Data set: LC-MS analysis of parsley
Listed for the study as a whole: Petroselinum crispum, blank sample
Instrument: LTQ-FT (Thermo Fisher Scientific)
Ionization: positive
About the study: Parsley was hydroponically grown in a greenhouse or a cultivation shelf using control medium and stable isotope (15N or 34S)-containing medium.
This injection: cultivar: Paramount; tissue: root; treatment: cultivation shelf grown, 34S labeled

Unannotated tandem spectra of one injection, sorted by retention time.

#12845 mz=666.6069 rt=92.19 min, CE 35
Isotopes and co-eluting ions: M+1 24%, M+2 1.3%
648.3607:100 649.3076:44 579.3830:31 533.3505:29 609.4047:28 619.0804:26 601.8088:21 621.6219:20 603.1432:19 539.3804:17 464.1344:17 573.4526:16 409.2308:16 562.7162:16 630.7215:16 425.1722:15 292.1165:15 337.3909:15 476.2571:13 599.5921:13 578.1226:13 591.1368:13

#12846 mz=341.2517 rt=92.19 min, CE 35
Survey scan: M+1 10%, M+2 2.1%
323.2686:100 191.1690:7 173.0465:6 247.1721:5 305.3501:5 120.9896:4 169.0567:3 299.1890:3 229.0501:3

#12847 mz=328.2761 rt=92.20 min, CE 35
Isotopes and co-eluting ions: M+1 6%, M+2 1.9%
310.2896:100 309.2511:50 282.2855:8 249.1490:8 250.2334:7 128.8922:7 292.3130:5 213.0862:5 142.9418:4 228.1948:4 94.9034:3 214.2241:3 281.2657:3 155.0564:3

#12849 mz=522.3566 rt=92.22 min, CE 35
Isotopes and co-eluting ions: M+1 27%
504.4323:100 505.4285:83 183.9861:48 185.0285:5

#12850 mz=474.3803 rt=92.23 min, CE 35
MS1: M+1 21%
456.4607:100 236.2142:11

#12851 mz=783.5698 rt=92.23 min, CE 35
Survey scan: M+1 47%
566.3502:100 501.3412:45 675.8187:29 503.4612:28 751.2851:22 738.2651:21 726.3842:21 521.3352:19 757.6810:19 505.6152:16 694.4539:15 519.4315:14 560.2303:14 681.1562:13 620.5181:13 301.3258:13 770.2654:13 523.5118:12 597.5259:12 686.5084:12 724.6277:12 456.1221:12

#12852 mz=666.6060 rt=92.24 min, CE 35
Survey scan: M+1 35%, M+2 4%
648.5850:100 610.4698:27 565.3797:23 649.5815:15 620.6096:14 536.5716:13 493.9674:12 622.6140:11 508.5529:10 628.4771:10 443.0029:10 544.9333:10 642.5610:10 485.4194:9 354.4088:9 504.4953:8 630.6061:8 394.3276:8 566.7487:8 658.0936:8 397.2776:8 433.7404:7

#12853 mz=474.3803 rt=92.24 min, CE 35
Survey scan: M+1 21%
456.4452:100 457.5062:65 236.1762:12

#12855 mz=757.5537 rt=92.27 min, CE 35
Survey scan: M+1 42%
281.1076:100 501.5034:65 739.4440:64 497.3746:55 341.1244:47 740.3262:28 429.2968:24 503.1096:17 479.4429:16 653.7940:14 628.7149:10 626.8090:10 662.4141:9 265.0883:9 519.4360:8 741.5026:7 409.4396:7 595.3040:7 623.6141:7 690.4434:7 710.7137:7 640.4441:6

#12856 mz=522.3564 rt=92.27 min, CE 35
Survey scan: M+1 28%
505.4238:100 504.4382:74 183.9756:50 185.0746:5

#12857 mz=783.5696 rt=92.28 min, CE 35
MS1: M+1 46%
503.4422:100 765.7418:62 521.4363:49 766.5352:41 774.7122:36 566.4625:28 737.8936:26 654.7604:23 755.8797:23 611.5479:21 574.4742:19 595.9315:19 494.3228:18 599.4984:18 653.7906:18 712.6288:18 462.9835:16 698.5222:16 632.0284:15 610.5499:15 738.5430:14 519.5862:13

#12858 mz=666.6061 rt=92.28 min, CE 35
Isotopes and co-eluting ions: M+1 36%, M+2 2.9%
648.6306:100 504.4859:41 649.6762:29 656.6776:28 501.4578:26 657.4095:25 631.4211:25 227.1181:24 579.2886:24 609.0630:23 576.5616:20 414.2770:18 435.2175:18 521.5624:17 610.3488:17 648.0184:17 312.7961:17 630.4606:17 538.4382:15 581.5256:15 607.7662:15 621.9908:15

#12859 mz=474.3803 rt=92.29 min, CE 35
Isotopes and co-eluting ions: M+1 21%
456.4915:100 457.4617:62 236.1527:12

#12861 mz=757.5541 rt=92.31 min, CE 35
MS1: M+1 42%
281.1984:100 497.3840:61 503.1213:48 341.1113:33 740.5835:25 479.3749:24 429.1166:24 501.4265:23 415.1680:21 502.2444:18 355.1027:18 565.2512:14 327.2942:12 739.4907:11 607.3101:10 726.0302:10 687.2740:10 477.2308:9 460.9272:9 659.5664:8 579.8083:8 325.2855:8

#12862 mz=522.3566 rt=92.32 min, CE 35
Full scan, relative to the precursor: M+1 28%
504.4449:100 505.4175:54 183.9959:44

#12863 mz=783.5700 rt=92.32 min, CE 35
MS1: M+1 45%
519.3559:100 647.5097:97 692.6770:95 503.6990:84 735.7461:75 521.3857:66 549.2772:53 586.1480:53 505.5504:50 523.2992:50 522.3406:47 723.2739:47 768.3491:44 752.4266:41 514.1019:41 638.4613:41 245.2115:41 453.3547:38 532.2672:38 756.4803:38 765.5864:34 515.5082:31

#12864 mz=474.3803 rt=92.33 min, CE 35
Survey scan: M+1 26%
456.4632:100 457.4258:55 236.1633:12

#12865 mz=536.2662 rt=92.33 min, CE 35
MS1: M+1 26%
505.2024:100 385.2564:8 399.1177:6

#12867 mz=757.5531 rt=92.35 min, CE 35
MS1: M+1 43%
281.1032:100 497.4849:68 429.3029:54 503.2048:54 501.3262:44 502.5574:39 697.7163:21 498.5673:19 676.3425:17 414.9554:16 265.1892:16 235.0258:15 478.5355:14 738.6745:14 741.2274:13 740.5668:13 426.5211:12 519.3847:12 248.7351:12 659.6063:11 298.8853:11 276.0983:11

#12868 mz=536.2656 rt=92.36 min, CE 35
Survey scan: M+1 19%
505.1529:100 385.0660:9 399.0695:8 487.4547:3

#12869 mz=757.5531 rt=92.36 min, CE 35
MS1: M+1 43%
741.5685:100 740.6758:75 282.2585:74 713.5759:66 281.1746:65 503.8715:64 701.5777:30 430.2239:26 498.3742:18 617.8326:16 298.8997:16 327.9770:15 416.1885:15 497.4894:15 341.3435:15 347.4152:14 248.8923:13 575.3746:13 685.5296:13 342.3244:12 475.1722:12 674.4007:12

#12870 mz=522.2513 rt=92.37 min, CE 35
504.4367:100 183.9892:35

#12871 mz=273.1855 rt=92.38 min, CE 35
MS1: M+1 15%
241.1612:100 215.1252:17 255.0680:15 171.1328:15 203.1473:14 187.1996:14 243.1654:13 185.1137:13 245.1842:8 213.1347:7 217.1026:6 199.1647:6 189.0564:6 223.2300:6 144.9966:6 143.0748:5 175.1517:5 157.0451:5 231.1964:4 167.1294:4 173.0009:4 147.0773:3

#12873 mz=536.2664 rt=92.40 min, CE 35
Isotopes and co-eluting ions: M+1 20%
505.2510:100 385.0905:11 399.1083:8 265.2180:7 517.5249:4 518.4620:4

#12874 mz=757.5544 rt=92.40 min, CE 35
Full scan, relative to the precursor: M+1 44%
281.0934:100 282.2000:48 497.5570:41 741.5801:32 511.3040:21 341.1312:21 531.2524:20 661.6854:18 496.4051:17 342.0005:16 574.6190:16 703.2933:15 502.3491:15 572.5189:15 685.8824:15 630.7495:14 317.3087:13 507.5978:13 674.3467:13 327.8958:13 541.2154:12 429.5200:11

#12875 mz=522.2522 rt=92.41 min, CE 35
504.4328:100 183.9628:31

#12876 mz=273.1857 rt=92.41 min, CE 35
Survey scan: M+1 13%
241.2172:100 215.1165:17 185.1413:16 187.2023:12 171.0353:12 203.1501:10 255.1480:9 213.1957:8 217.1217:7 243.2117:7 199.1077:6 223.1718:6 175.1067:6 245.2430:5 231.1631:5 173.1250:5 143.0863:5 189.0723:4 157.0705:4 159.0854:3 229.1262:3 145.0352:3

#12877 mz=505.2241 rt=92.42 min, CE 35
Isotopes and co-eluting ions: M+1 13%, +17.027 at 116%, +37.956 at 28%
383.2735:100 487.3498:66 445.3715:32 245.2535:20 369.2296:18 223.1348:17 473.3999:16 399.2841:12 229.1177:12 426.9798:11 184.9913:10 483.2023:9 358.2169:8 162.9256:8 263.3186:7 391.2892:7 398.1438:6 441.2623:6 334.9316:6 254.9139:5 190.8394:5 391.9218:5

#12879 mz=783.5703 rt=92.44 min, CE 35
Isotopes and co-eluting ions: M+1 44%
764.5977:100 765.3838:91 501.5522:66 383.0700:41 719.2789:39 747.3257:37 486.6608:28 745.3951:28 648.6322:28 645.3632:23 347.2721:23 615.2585:22 559.5007:22 297.2535:22 654.9461:22 698.8307:22 739.9501:22 329.0913:20 391.3975:20 505.5504:20 444.4286:19 618.4728:17

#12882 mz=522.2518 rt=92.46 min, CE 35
504.4170:100 184.0006:31

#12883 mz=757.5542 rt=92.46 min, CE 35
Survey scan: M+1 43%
281.1642:100 502.4961:87 741.4711:87 282.1989:80 723.3701:46 561.8354:39 503.4661:35 671.1152:28 742.5577:24 481.3712:24 249.1449:21 625.4059:20 574.4002:19 727.5766:17 466.3415:17 659.4091:17 480.5211:16 617.7266:16 504.1451:15 368.7570:15 430.3594:13 508.6750:12

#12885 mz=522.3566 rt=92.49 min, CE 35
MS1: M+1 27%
504.4128:100 183.9961:34

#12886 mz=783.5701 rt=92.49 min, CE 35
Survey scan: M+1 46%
765.4991:100 764.4625:56 519.4947:44 521.3596:39 262.1002:28 711.3344:23 751.3635:20 503.7020:20 623.2634:19 724.2182:18 505.2756:16 501.4555:16 718.4045:15 502.4832:13 641.2001:12 527.2213:12 293.2430:12 298.9601:10 665.5416:10 584.3416:9 752.8776:9 372.3955:8

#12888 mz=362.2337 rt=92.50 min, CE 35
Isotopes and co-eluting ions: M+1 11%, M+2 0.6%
182.0808:100 302.2031:45 128.1034:21 170.0194:14 163.0679:11 260.2820:6 320.3295:6 145.0845:5 243.2383:5 159.0365:4

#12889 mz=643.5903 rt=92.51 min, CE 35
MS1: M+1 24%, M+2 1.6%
607.6199:100 624.8529:90 583.9905:84 397.2127:63 626.0958:62 362.1996:55 503.7149:52 599.6345:52 433.5201:48 514.1645:46 513.2592:42 423.1782:42 391.8134:42 602.2377:42 386.0020:39 358.2841:39 611.8637:39 336.2302:36 597.5984:36 369.2880:36 499.5901:36 553.7524:32

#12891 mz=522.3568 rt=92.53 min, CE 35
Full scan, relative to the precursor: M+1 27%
504.4427:100 184.0552:31

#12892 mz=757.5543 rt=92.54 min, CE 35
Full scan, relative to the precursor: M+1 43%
501.4605:100 479.6694:75 497.4770:63 739.3578:58 500.6822:49 738.5364:32 676.0341:29 430.4293:28 465.4150:24 704.6700:24 476.8129:24 699.3261:23 679.5894:22 659.4804:21 614.7861:21 418.1003:20 720.9783:18 747.8477:18 337.2306:18 728.9916:17 493.5968:17 566.4402:17

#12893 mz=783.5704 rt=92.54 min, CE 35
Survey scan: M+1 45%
764.9927:100 622.3154:45 457.2477:35 663.0557:33 520.3959:32 758.1108:32 519.5444:32 505.3416:27 761.6658:26 501.2402:24 521.4012:23 747.2773:22 727.5787:22 564.6413:22 765.6599:19 722.7128:18 642.3754:18 643.8002:18 552.2916:17 637.6752:16 438.6547:15 393.2940:13

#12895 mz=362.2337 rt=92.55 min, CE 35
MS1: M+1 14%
182.1566:100 302.3027:48 128.0798:21 170.0686:16 162.9218:13 260.2759:8 320.3577:6 158.9838:5 145.1122:5 243.1910:5

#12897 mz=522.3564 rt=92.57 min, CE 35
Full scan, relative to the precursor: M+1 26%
504.4553:100 183.9671:34

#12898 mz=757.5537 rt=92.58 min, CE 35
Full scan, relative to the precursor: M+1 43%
501.4644:100 738.3255:77 497.4413:64 713.7941:42 739.5708:39 479.4774:33 702.8524:23 590.2653:21 703.8624:20 740.5697:20 500.7538:18 579.2669:17 694.6142:17 457.4987:15 502.5997:15 367.4374:14 607.0578:13 634.3717:12 575.3776:10 669.4014:9 658.9132:9 749.5560:9

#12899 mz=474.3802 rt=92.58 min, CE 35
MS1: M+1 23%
456.4588:100 236.1243:10

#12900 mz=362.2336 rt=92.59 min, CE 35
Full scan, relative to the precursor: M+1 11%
182.0778:100 302.3230:47 128.0450:21 162.9947:14 170.0914:12 260.2853:9 320.3086:7 243.1758:7 145.0940:5 159.1183:4 130.9785:3

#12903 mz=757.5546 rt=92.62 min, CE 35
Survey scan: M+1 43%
501.4521:100 739.2803:45 738.1446:27 497.1558:24 573.5649:22 497.7708:19 479.5101:19 724.2452:12 729.6517:11 715.9514:9 585.5150:9 679.4283:8 592.6937:8 659.6992:8 698.3713:7 495.5479:7 640.4802:7 609.0562:7 296.1710:6 693.2560:6 570.8629:6 598.4982:6

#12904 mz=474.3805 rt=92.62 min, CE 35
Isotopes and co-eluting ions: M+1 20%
456.4747:100 236.1209:10

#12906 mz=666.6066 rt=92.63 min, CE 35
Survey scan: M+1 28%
648.4257:100 520.1590:25 649.2238:23 512.6535:15 625.7903:15 578.4279:14 495.4317:14 375.3098:14 644.3354:13 621.4836:13 451.2748:13 476.0301:13 306.0866:12 475.0695:12 527.3466:12 404.3186:11 287.0893:11 351.8235:11 420.6912:11 601.2811:11 480.7210:11 522.3078:11

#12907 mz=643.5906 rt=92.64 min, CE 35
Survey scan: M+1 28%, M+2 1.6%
625.4150:100 626.0457:43 583.7320:32 611.4123:26 359.4069:26 559.0745:25 626.6948:21 292.0758:20 502.8516:19 269.1756:18 483.5725:17 587.0634:15 223.0815:15 560.6102:15 362.4180:14 585.7569:14 252.1885:12 415.4288:12 529.5472:12 491.5288:11 313.1477:11 221.2196:11

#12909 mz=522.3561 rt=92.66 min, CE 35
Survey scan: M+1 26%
504.4549:100 505.4509:75 184.0024:54 185.0568:7

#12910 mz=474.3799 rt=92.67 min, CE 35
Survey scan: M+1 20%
456.4580:100 236.1669:8

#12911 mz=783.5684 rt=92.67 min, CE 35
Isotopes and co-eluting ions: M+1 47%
505.2403:100 678.0250:96 681.9448:88 501.6122:80 766.7325:76 566.9604:68 587.5450:64 499.1802:60 521.6091:60 694.3013:60 488.2214:58 579.6454:56 625.7535:56 740.6796:53 612.5049:52 506.2134:52 640.1577:49 723.6650:49 669.4568:48 749.8021:45 477.4753:45 503.1861:40

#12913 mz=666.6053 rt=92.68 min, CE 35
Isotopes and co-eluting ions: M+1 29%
648.4427:100 575.4529:36 554.5500:32 631.5502:24 458.4412:23 380.4533:23 569.1441:21 643.7448:20 549.1745:20 484.7311:19 630.4344:19 518.3826:19 542.7759:18 464.2631:15 609.8627:15 526.2619:15 616.0228:15 607.0389:15 627.9534:14 625.4492:14 604.5414:13 664.2595:11

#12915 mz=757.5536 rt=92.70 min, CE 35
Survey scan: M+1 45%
281.1829:100 501.3806:39 479.3534:28 502.8035:27 497.4594:25 340.9271:22 739.4709:17 414.9922:16 429.1403:16 740.4889:13 325.0893:9 713.5684:9 452.6739:9 561.3835:8 698.2766:7 503.5071:6 645.6537:6 393.0948:6 318.0688:6 248.9310:6 355.1871:6 732.5135:6

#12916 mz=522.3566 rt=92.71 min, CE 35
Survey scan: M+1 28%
505.4301:100 504.5018:63 184.0265:47 185.0587:7

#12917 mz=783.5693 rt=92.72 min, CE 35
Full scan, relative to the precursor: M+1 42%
503.4701:100 766.6423:87 506.4848:59 655.9275:33 728.4890:30 337.1815:28 484.4143:26 505.6112:24 710.6919:21 335.3473:20 725.6058:19 765.8390:18 412.3769:18 283.1107:17 443.1875:17 751.8667:17 695.7586:15 501.8113:15 523.1880:15 531.6963:15 445.5239:13 568.2877:13

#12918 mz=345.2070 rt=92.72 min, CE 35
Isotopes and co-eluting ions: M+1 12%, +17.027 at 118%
303.1730:100 243.2642:25 285.3129:25 284.2107:18 327.2189:15 247.1024:14 261.1735:13 203.0011:11 309.2616:8 187.0827:4 275.2629:4 155.0766:3

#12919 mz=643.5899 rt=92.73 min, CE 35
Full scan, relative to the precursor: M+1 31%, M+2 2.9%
625.3251:100 583.5493:52 415.3836:27 626.6472:26 620.8848:24 576.3711:23 448.2314:21 447.4414:18 495.3445:18 335.2407:17 527.5207:16 480.9581:16 551.7026:15 569.6110:14 321.1964:14 531.5119:14 423.5110:13 611.5125:13 596.3894:13 607.8185:12 442.5203:12 505.4324:12

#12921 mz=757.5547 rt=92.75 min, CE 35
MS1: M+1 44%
281.1272:100 501.5153:62 739.6194:55 497.5888:43 502.8841:43 429.2451:24 585.4021:22 563.2112:18 479.4826:16 573.4124:15 340.9917:15 327.0291:14 574.7118:13 519.5222:12 557.3266:11 267.3140:10 671.4628:10 415.1503:9 532.4480:9 722.4736:9 249.0041:7 295.1857:7

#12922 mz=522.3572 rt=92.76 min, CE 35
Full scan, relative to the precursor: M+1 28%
504.4295:100 505.5055:72 183.9912:46 185.0589:6

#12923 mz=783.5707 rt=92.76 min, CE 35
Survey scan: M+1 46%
503.5413:100 766.3598:85 765.3614:67 505.7455:65 521.6079:61 501.5535:50 520.5273:46 643.6240:39 622.2086:35 502.4715:35 523.2537:33 606.6962:33 685.8090:31 229.2218:28 504.9647:28 445.4454:26 477.7778:26 594.2871:26 655.7173:24 652.1905:20 781.2255:18

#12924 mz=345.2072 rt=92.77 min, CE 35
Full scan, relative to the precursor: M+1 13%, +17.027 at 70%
303.2200:100 285.2936:33 243.2192:21 327.2534:16 284.2054:15 247.1366:14 261.2702:13 309.2705:10 202.9585:9 326.2683:5 187.1087:4 217.2387:4
